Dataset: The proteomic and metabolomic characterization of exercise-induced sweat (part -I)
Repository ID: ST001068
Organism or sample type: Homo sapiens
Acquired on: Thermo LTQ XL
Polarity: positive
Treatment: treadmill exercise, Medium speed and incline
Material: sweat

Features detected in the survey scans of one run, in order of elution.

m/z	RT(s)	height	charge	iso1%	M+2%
74.060	164	8.2e4	-	-	-
87.091	164	1.1e5	-	-	-
61.040	166	1.2e5	-	-	-
120.081	172	1.3e5	-	-	-
74.060	172	8.8e4	-	-	-
116.070	173	1.3e5	-	-	-
74.060	180	1.1e5	-	-	-
74.060	184	1.0e5	-	-	-
87.091	185	1.2e5	-	-	-
61.039	187	1.1e5	-	-	-
74.060	188	9.2e4	-	-	-
115.086	189	9.5e4	-	-	-
61.039	191	1.1e5	-	-	-
74.060	192	1.3e5	-	-	-
74.060	197	1.1e5	-	-	-
87.092	198	1.1e5	-	-	-
116.070	198	1.2e5	-	-	-
427.161	198	1.1e5	-	-	-
90.055	198	9.1e4	-	-	-
92.110	199	9.4e4	-	-	-
409.150	201	1.2e5	-	-	-
87.091	201	1.1e5	-	-	-
90.055	202	9.1e4	-	-	-
87.091	203	1.3e5	-	-	-
61.039	205	1.2e5	-	-	-
90.055	205	9.2e4	-	-	-
87.091	206	1.2e5	-	-	-
84.911	206	9.2e4	-	-	-
74.060	208	9.4e4	-	-	-
73.076	210	8.4e4	-	-	-
124.086	210	1.1e5	-	-	-
74.060	210	1.2e5	-	-	-
176.113	213	1.2e5	-	-	-
186.862	213	1.2e5	-	-	-
176.113	217	1.3e5	-	-	-
74.060	219	1.2e5	-	-	-
61.039	220	9.7e4	-	-	-
74.060	221	1.1e5	-	-	-
61.039	225	1.2e5	-	-	-
90.055	226	7.6e4	-	-	-
74.060	226	8.6e4	-	-	-
292.846	227	1.2e5	-	-	-
289.141	231	1.0e5	-	-	-
80.987	234	1.2e5	-	-	-
74.060	238	1.1e5	-	-	-
124.087	238	9.8e4	-	-	-
208.883	241	1.2e5	-	-	-
124.087	243	9.3e4	-	-	-
90.055	244	9.7e4	-	-	-
124.923	244	1.1e5	-	-	-
86.096	247	1.1e5	-	-	-
124.086	250	1.0e5	-	-	-
112.895	250	9.4e4	-	-	-
174.084	253	1.1e5	-	-	-
105.042	254	1.1e5	-	-	-
289.139	255	1.3e5	-	-	-
74.060	258	1.1e5	-	-	-
87.092	260	1.1e5	-	-	-
86.096	261	1.0e5	-	-	-
124.087	267	1.0e5	-	-	-
86.096	267	8.1e4	-	-	-
174.938	270	1.3e5	-	-	-
74.060	277	1.2e5	-	-	-
124.100	280	1.2e5	-	-	-
81.988	282	9.8e4	-	-	-
106.039	283	1.2e5	-	-	-
122.085	287	1.0e5	-	-	-
81.988	292	1.1e5	-	-	-
136.982	295	1.2e5	-	-	-
87.091	297	9.8e4	-	-	-
124.100	299	9.4e4	-	-	-
65.012	300	1.1e5	-	-	-
87.092	302	1.2e5	-	-	-
362.929	304	1.2e5	-	-	-
120.065	307	7.9e4	-	-	-
164.029	310	1.2e5	-	-	-
125.075	310	1.1e5	-	-	-
87.091	310	1.3e5	-	-	-
124.100	314	1.0e5	-	-	-
124.086	314	1.0e5	-	-	-
87.091	317	1.3e5	-	-	-
72.081	318	8.8e4	-	-	-
106.045	321	9.3e4	-	-	-
81.988	322	1.1e5	-	-	-
120.065	324	1.3e5	-	-	-
75.100	326	9.1e4	-	-	-
124.087	328	9.4e4	-	-	-
81.988	331	1.1e5	-	-	-
124.087	333	1.3e5	-	-	-
75.100	333	1.0e5	-	-	-
81.988	333	1.1e5	-	-	-
115.086	337	1.2e5	-	-	-
139.119	339	1.2e5	-	-	-
72.081	340	9.7e4	-	-	-
186.862	341	1.2e5	-	-	-
115.086	345	1.2e5	-	-	-
81.988	347	9.9e4	-	-	-
251.185	349	1.1e5	-	-	-
150.013	351	8.5e4	-	-	-
195.122	352	1.2e5	-	-	-
75.100	352	1.1e5	-	-	-
158.964	352	9.7e4	-	-	-
72.080	352	1.2e5	-	-	-
226.951	353	1.2e5	-	-	-
115.086	354	1.2e5	-	-	-
90.091	354	1.1e5	-	-	-
186.878	354	1.0e5	-	-	-
72.080	357	1.2e5	-	-	-
115.086	357	1.2e5	-	-	-
195.122	358	1.1e5	-	-	-
115.086	359	1.0e5	-	-	-
226.951	360	1.3e5	-	-	-
115.086	361	1.2e5	-	-	-
83.060	362	7.3e4	-	-	-
90.091	364	1.2e5	-	-	-
226.950	365	9.7e4	-	-	-
115.086	367	1.1e5	-	-	-
65.019	369	1.1e5	-	-	-
115.086	370	1.1e5	-	-	-
251.185	372	1.2e5	-	-	-
90.055	381	1.0e5	-	-	-
115.086	382	1.2e5	-	-	-
86.096	389	9.9e4	-	-	-
72.080	389	9.8e4	-	-	-
73.076	391	9.8e4	-	-	-
251.184	391	9.0e4	-	-	-
139.119	392	1.2e5	-	-	-
90.055	398	1.2e5	-	-	-
139.119	398	1.1e5	-	-	-
90.091	400	1.3e5	-	-	-
72.081	400	1.1e5	-	-	-
139.119	401	1.1e5	-	-	-
115.086	403	9.0e4	-	-	-
90.055	405	1.3e5	-	-	-
90.055	407	9.8e4	-	-	-
86.096	409	1.2e5	-	-	-
83.060	410	1.2e5	-	-	-
73.076	412	9.6e4	-	-	-
90.055	416	1.2e5	-	-	-
90.091	416	1.2e5	-	-	-
83.060	416	1.0e5	-	-	-
86.096	417	1.1e5	-	-	-
251.184	419	1.1e5	-	-	-
86.096	421	1.1e5	-	-	-
73.076	427	1.1e5	-	-	-
251.185	427	1.2e5	-	-	-
73.076	429	1.0e5	-	-	-
72.080	430	1.1e5	-	-	-
86.096	432	1.2e5	-	-	-
207.110	433	1.2e5	-	-	-
90.055	435	1.0e5	-	-	-
124.087	437	1.2e5	-	-	-
186.898	438	1.2e5	-	-	-
139.119	443	1.2e5	-	-	-
72.081	450	1.2e5	-	-	-
251.184	450	1.3e5	-	-	-
124.087	453	1.3e5	-	-	-
90.091	455	1.2e5	-	-	-
72.081	457	1.2e5	-	-	-
124.086	460	1.1e5	-	-	-
124.086	471	1.2e5	-	-	-
73.076	472	1.2e5	-	-	-
139.119	472	1.2e5	-	-	-
251.184	477	1.1e5	-	-	-
116.070	478	1.3e5	-	-	-
115.086	479	1.1e5	-	-	-
115.086	482	1.2e5	-	-	-
124.086	486	1.1e5	-	-	-
86.096	489	1.3e5	-	-	-
116.070	500	1.2e5	-	-	-
90.091	500	1.2e5	-	-	-
72.081	521	1.2e5	-	-	-
116.070	527	1.3e5	-	-	-
90.091	535	1.3e5	-	-	-
75.100	639	1.3e5	-	-	-
76.039	755	1.2e5	-	-	-
124.086	757	1.2e5	-	-	-
102.127	758	1.0e5	-	-	-
105.042	766	1.2e5	-	-	-
124.086	767	1.2e5	-	-	-
73.076	772	1.2e5	-	-	-
124.086	775	1.1e5	-	-	-
73.076	795	1.2e5	-	-	-
73.076	799	1.2e5	-	-	-
90.092	801	1.1e5	-	-	-
70.065	810	1.3e5	-	-	-
86.096	816	1.0e5	-	-	-
70.065	819	1.2e5	-	-	-
75.100	822	1.2e5	-	-	-
87.091	823	1.1e5	-	-	-
73.076	823	1.0e5	-	-	-
105.042	824	1.2e5	-	-	-
195.123	827	1.2e5	-	-	-
70.065	828	1.2e5	-	-	-
90.091	828	9.9e4	-	-	-
122.084	829	1.1e5	-	-	-
72.081	830	7.4e4	-	-	-
195.123	834	1.0e5	-	-	-
86.096	838	1.1e5	-	-	-
87.091	838	1.3e5	-	-	-
83.060	840	8.2e4	-	-	-
86.096	843	1.0e5	-	-	-
251.185	844	1.1e5	-	-	-
73.076	844	1.1e5	-	-	-
122.084	847	1.1e5	-	-	-
83.060	849	8.8e4	-	-	-
195.121	852	1.2e5	-	-	-
75.100	852	1.0e5	-	-	-
75.100	856	1.1e5	-	-	-
139.119	857	1.0e5	-	-	-
122.084	862	1.2e5	-	-	-
86.096	862	1.1e5	-	-	-
87.092	862	8.5e4	-	-	-
75.100	863	8.9e4	-	-	-
83.060	864	1.1e5	-	-	-
195.123	866	1.3e5	-	-	-
86.096	866	1.0e5	-	-	-
86.096	868	9.5e4	-	-	-
76.039	869	9.0e4	-	-	-
61.039	870	9.2e4	-	-	-
139.119	871	8.6e4	-	-	-
83.060	872	9.7e4	-	-	-
75.100	873	9.4e4	-	-	-
76.039	874	8.4e4	-	-	-
86.096	876	1.1e5	-	-	-
74.060	880	1.1e5	-	-	-
83.060	881	1.2e5	-	-	-
87.091	882	7.1e4	-	-	-
74.060	883	1.2e5	-	-	-
195.122	886	8.4e4	-	-	-
86.096	887	9.9e4	-	-	-
83.060	887	9.0e4	-	-	-
104.106	890	8.1e4	-	-	-
195.123	895	1.0e5	-	-	-
139.119	900	9.7e4	-	-	-
73.076	901	9.9e4	-	-	-
83.060	902	9.3e4	-	-	-
186.879	902	1.1e5	-	-	-
74.060	904	1.2e5	-	-	-
86.096	905	1.1e5	-	-	-
83.060	907	1.1e5	-	-	-
83.060	913	1.0e5	-	-	-
86.096	915	1.2e5	-	-	-
73.076	916	1.1e5	-	-	-
195.123	917	1.0e5	-	-	-
75.100	922	8.8e4	-	-	-
139.118	923	9.3e4	-	-	-
86.096	925	1.2e5	-	-	-
83.060	941	1.2e5	-	-	-
86.096	942	1.0e5	-	-	-
273.168	946	1.1e5	-	-	-
86.096	948	1.1e5	-	-	-
73.076	948	8.6e4	-	-	-
139.118	951	1.1e5	-	-	-
73.076	956	9.0e4	-	-	-
83.060	959	1.1e5	-	-	-
74.060	959	1.2e5	-	-	-
86.096	962	1.3e5	-	-	-
186.862	962	1.3e5	-	-	-
73.076	962	8.2e4	-	-	-
74.060	963	1.1e5	-	-	-
273.167	964	1.2e5	-	-	-
139.118	964	1.0e5	-	-	-
73.076	965	8.3e4	-	-	-
74.060	976	8.9e4	-	-	-
86.096	977	1.2e5	-	-	-
83.060	978	8.2e4	-	-	-
86.096	980	1.2e5	-	-	-
86.096	987	9.3e4	-	-	-
74.060	988	1.2e5	-	-	-
72.080	988	7.0e4	-	-	-
124.086	992	1.2e5	-	-	-
74.060	993	1.2e5	-	-	-
83.060	994	1.0e5	-	-	-
86.096	996	9.1e4	-	-	-
139.119	997	9.6e4	-	-	-
73.076	998	1.1e5	-	-	-
86.096	999	1.1e5	-	-	-
74.060	1001	9.7e4	-	-	-
86.096	1002	9.8e4	-	-	-
124.087	1003	1.2e5	-	-	-
83.060	1008	1.0e5	-	-	-
409.153	1008	8.1e4	-	-	-
86.096	1008	8.5e4	-	-	-
139.119	1011	1.0e5	-	-	-
74.060	1013	1.2e5	-	-	-
87.092	1013	1.1e5	-	-	-
86.096	1018	1.1e5	-	-	-
87.092	1019	9.8e4	-	-	-
70.065	1020	6.6e4	-	-	-
186.869	1022	1.2e5	-	-	-
83.060	1025	1.2e5	-	-	-
87.091	1032	1.0e5	-	-	-
186.878	1033	1.2e5	-	-	-
74.060	1034	1.0e5	-	-	-
87.091	1044	1.1e5	-	-	-
87.091	1052	1.0e5	-	-	-
86.096	1056	9.6e4	-	-	-
87.091	1059	9.7e4	-	-	-
75.099	1061	9.1e4	-	-	-
83.060	1061	8.6e4	-	-	-
73.076	1063	7.8e4	-	-	-
74.060	1064	1.0e5	-	-	-
86.096	1064	9.2e4	-	-	-
87.091	1069	1.0e5	-	-	-
70.065	1069	7.4e4	-	-	-
74.060	1070	1.2e5	-	-	-
124.087	1070	1.2e5	-	-	-
83.060	1074	1.1e5	-	-	-
74.060	1078	1.1e5	-	-	-
124.086	1080	1.1e5	-	-	-
87.092	1081	1.1e5	-	-	-
116.070	1082	7.9e4	-	-	-
86.096	1082	1.3e5	-	-	-
87.091	1086	9.8e4	-	-	-
74.060	1086	1.2e5	-	-	-
86.096	1088	1.1e5	-	-	-
70.065	1089	7.3e4	-	-	-
116.071	1089	1.0e5	-	-	-
87.091	1092	1.3e5	-	-	-
74.060	1092	1.1e5	-	-	-
87.091	1096	1.1e5	-	-	-
116.070	1096	1.2e5	-	-	-
74.060	1098	1.2e5	-	-	-
74.060	1100	1.3e5	-	-	-
116.070	1100	1.2e5	-	-	-
83.060	1101	8.8e4	-	-	-
116.070	1103	1.2e5	-	-	-
87.092	1103	1.3e5	-	-	-
75.100	1104	1.1e5	-	-	-
124.087	1105	1.1e5	-	-	-
116.070	1106	1.2e5	-	-	-
73.076	1109	7.8e4	-	-	-
116.070	1112	1.2e5	-	-	-
83.061	1112	9.5e4	-	-	-
87.091	1115	1.1e5	-	-	-
116.070	1116	1.1e5	-	-	-
73.076	1120	9.3e4	-	-	-
87.092	1123	1.0e5	-	-	-
116.070	1126	1.1e5	-	-	-
74.060	1130	1.2e5	-	-	-
87.092	1130	1.1e5	-	-	-
116.070	1130	1.0e5	-	-	-
90.055	1132	9.1e4	-	-	-
186.856	1138	1.2e5	-	-	-
87.091	1139	1.1e5	-	-	-
186.899	1139	9.1e4	-	-	-
90.055	1142	1.1e5	-	-	-
74.060	1144	1.1e5	-	-	-
74.060	1146	1.1e5	-	-	-
87.091	1146	1.1e5	-	-	-
74.060	1148	1.1e5	-	-	-
73.076	1151	9.9e4	-	-	-
87.091	1151	1.1e5	-	-	-
72.080	1157	9.2e4	-	-	-
87.091	1158	1.1e5	-	-	-
87.091	1161	8.2e4	-	-	-
186.871	1166	1.2e5	-	-	-
72.080	1167	9.3e4	-	-	-
74.060	1168	1.1e5	-	-	-
186.861	1168	1.2e5	-	-	-
87.091	1168	9.6e4	-	-	-
74.060	1170	9.3e4	-	-	-
116.070	1171	1.1e5	-	-	-
87.092	1174	1.1e5	-	-	-
74.060	1174	1.1e5	-	-	-
86.096	1175	9.8e4	-	-	-
74.060	1176	1.3e5	-	-	-
74.060	1179	1.1e5	-	-	-
72.080	1179	1.0e5	-	-	-
87.091	1181	1.2e5	-	-	-
124.087	1183	1.1e5	-	-	-
87.092	1187	1.1e5	-	-	-
116.070	1192	1.3e5	-	-	-
86.096	1199	9.5e4	-	-	-
74.060	1200	1.1e5	-	-	-
86.096	1203	1.1e5	-	-	-
73.076	1204	7.1e4	-	-	-
74.060	1204	1.1e5	-	-	-
124.087	1206	1.1e5	-	-	-
87.091	1207	1.1e5	-	-	-
86.096	1210	1.1e5	-	-	-
87.091	1212	1.0e5	-	-	-
116.070	1212	1.2e5	-	-	-
90.055	1212	9.7e4	-	-	-
74.060	1214	1.1e5	-	-	-
186.860	1217	1.2e5	-	-	-
116.070	1220	1.2e5	-	-	-
124.087	1222	1.1e5	-	-	-
74.060	1226	1.0e5	-	-	-
124.087	1227	1.2e5	-	-	-
87.091	1228	9.2e4	-	-	-
74.060	1228	1.0e5	-	-	-
87.092	1233	1.1e5	-	-	-
90.055	1233	1.1e5	-	-	-
83.060	1233	9.5e4	-	-	-
86.096	1233	9.8e4	-	-	-
124.087	1235	1.2e5	-	-	-
73.076	1238	1.1e5	-	-	-
87.092	1239	1.2e5	-	-	-
